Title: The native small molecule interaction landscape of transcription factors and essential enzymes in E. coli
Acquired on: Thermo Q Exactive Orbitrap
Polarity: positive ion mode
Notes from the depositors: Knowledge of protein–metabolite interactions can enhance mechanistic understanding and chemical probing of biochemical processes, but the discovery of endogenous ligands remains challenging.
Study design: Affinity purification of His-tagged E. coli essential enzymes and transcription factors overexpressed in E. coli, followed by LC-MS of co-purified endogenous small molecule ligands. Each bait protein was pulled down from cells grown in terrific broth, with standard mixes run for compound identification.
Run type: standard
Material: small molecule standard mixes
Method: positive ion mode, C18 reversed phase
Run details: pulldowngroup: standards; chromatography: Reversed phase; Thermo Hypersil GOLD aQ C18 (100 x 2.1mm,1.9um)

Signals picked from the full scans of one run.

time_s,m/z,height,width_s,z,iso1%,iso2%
491,357.354,8.0e4,51,-,-,-
491,259.245,7.7e4,99,-,-,-
491,397.311,6.5e4,46,-,-,-
491,253.180,5.5e4,39,-,-,-
491,225.110,4.8e4,25,-,-,-
491,380.304,4.4e4,18,-,-,-
492,468.477,5.2e4,5,-,-,-
492,309.241,4.4e4,23,-,-,-
493,710.285,2.0e5,6,1,31,-
493,209.190,4.8e4,96,-,-,-
493,269.174,3.9e4,18,-,-,-
494,551.328,1.5e5,6,-,-,-
494,780.634,7.9e4,35,-,-,-
494,513.232,7.1e4,99,-,-,-
494,399.199,6.4e4,23,-,-,-
494,253.104,5.9e4,35,-,-,-
494,904.002,5.8e4,7,-,-,-
494,179.143,5.6e4,7,-,-,-
494,587.309,5.3e4,7,-,-,-
494,446.163,5.1e4,19,-,-,-
494,341.322,4.7e4,9,-,-,-
495,741.464,1.1e5,5,-,-,-
495,343.172,7.7e4,35,-,-,-
495,945.044,6.4e4,9,-,-,-
495,293.136,5.7e4,80,-,-,-
495,781.941,5.4e4,24,-,-,-
495,734.525,5.1e4,4,-,-,-
495,586.244,4.5e4,7,-,-,-
495,281.266,4.5e4,22,-,-,-
495,651.651,4.1e4,21,-,-,-
496,735.660,2.2e5,107,1,39,-
496,767.375,1.6e5,6,1,75,-
496,251.046,1.6e5,6,-,-,-
496,803.445,1.2e5,6,-,-,-
496,753.349,1.2e5,4,-,-,-
496,535.520,1.1e5,9,-,-,-
496,670.411,1.1e5,6,-,-,-
496,743.394,1.1e5,6,-,-,-
496,762.381,1.1e5,5,-,-,-
496,762.558,9.9e4,6,-,-,-
496,761.383,9.8e4,5,-,-,-
496,607.614,9.2e4,12,-,-,-
496,791.498,8.3e4,6,-,-,-
496,669.460,8.0e4,7,-,-,-
496,341.267,7.9e4,29,-,-,-
496,655.647,7.8e4,17,-,-,-
496,336.561,7.5e4,4,-,-,-
496,732.616,7.2e4,11,-,-,-
496,648.428,6.9e4,5,-,-,-
496,299.258,6.4e4,112,-,-,-
496,394.353,6.3e4,61,-,-,-
496,272.951,6.3e4,7,-,-,-
496,245.230,6.2e4,7,-,-,-
496,191.179,5.9e4,23,-,-,-
496,197.117,5.6e4,66,-,-,-
496,163.075,5.2e4,17,-,-,-
496,776.424,4.7e4,4,-,-,-
496,369.188,4.7e4,37,-,-,-
496,161.096,4.6e4,16,-,-,-
496,287.221,4.6e4,8,-,-,-
496,513.267,4.5e4,11,-,-,-
497,663.004,1.4e5,6,-,-,-
497,804.380,8.8e4,6,-,-,-
497,637.588,7.4e4,14,-,-,-
497,441.267,7.2e4,9,-,-,-
497,389.326,5.6e4,41,-,-,-
497,286.931,5.0e4,10,-,-,-
497,183.138,4.8e4,78,-,-,-
497,369.352,4.5e4,11,-,-,-
497,417.345,4.1e4,8,-,-,-
498,267.231,5.1e4,19,-,-,-
498,160.953,4.6e4,8,-,-,-
499,335.183,6.2e4,42,-,-,-
499,501.376,6.2e4,36,-,-,-
500,545.501,2.1e5,8,1,33,-
500,253.252,4.8e4,27,-,-,-
500,437.435,4.8e4,10,-,-,-
500,335.219,4.3e4,20,-,-,-
501,366.324,9.2e4,7,-,-,-
501,181.086,6.8e4,54,-,-,-
501,277.179,5.8e4,70,-,-,-
501,551.503,5.6e4,38,-,-,-
501,323.220,4.9e4,69,-,-,-
501,283.225,4.4e4,6,-,-,-
501,194.117,3.7e4,10,-,-,-
502,767.441,6.7e4,12,-,-,-
502,339.345,6.2e4,5,-,-,-
502,327.288,5.7e4,16,-,-,-
502,225.185,5.2e4,71,-,-,-
502,624.623,5.0e4,12,-,-,-
502,191.107,5.0e4,18,-,-,-
502,235.133,4.9e4,112,-,-,-
502,155.107,4.7e4,11,-,-,-
502,249.257,3.8e4,8,-,-,-
502,437.193,3.7e4,11,-,-,-
503,351.305,7.1e4,7,-,-,-
503,225.149,5.2e4,57,-,-,-
503,451.326,4.9e4,14,-,-,-
503,355.173,4.6e4,7,-,-,-
504,241.705,4.8e4,11,-,-,-
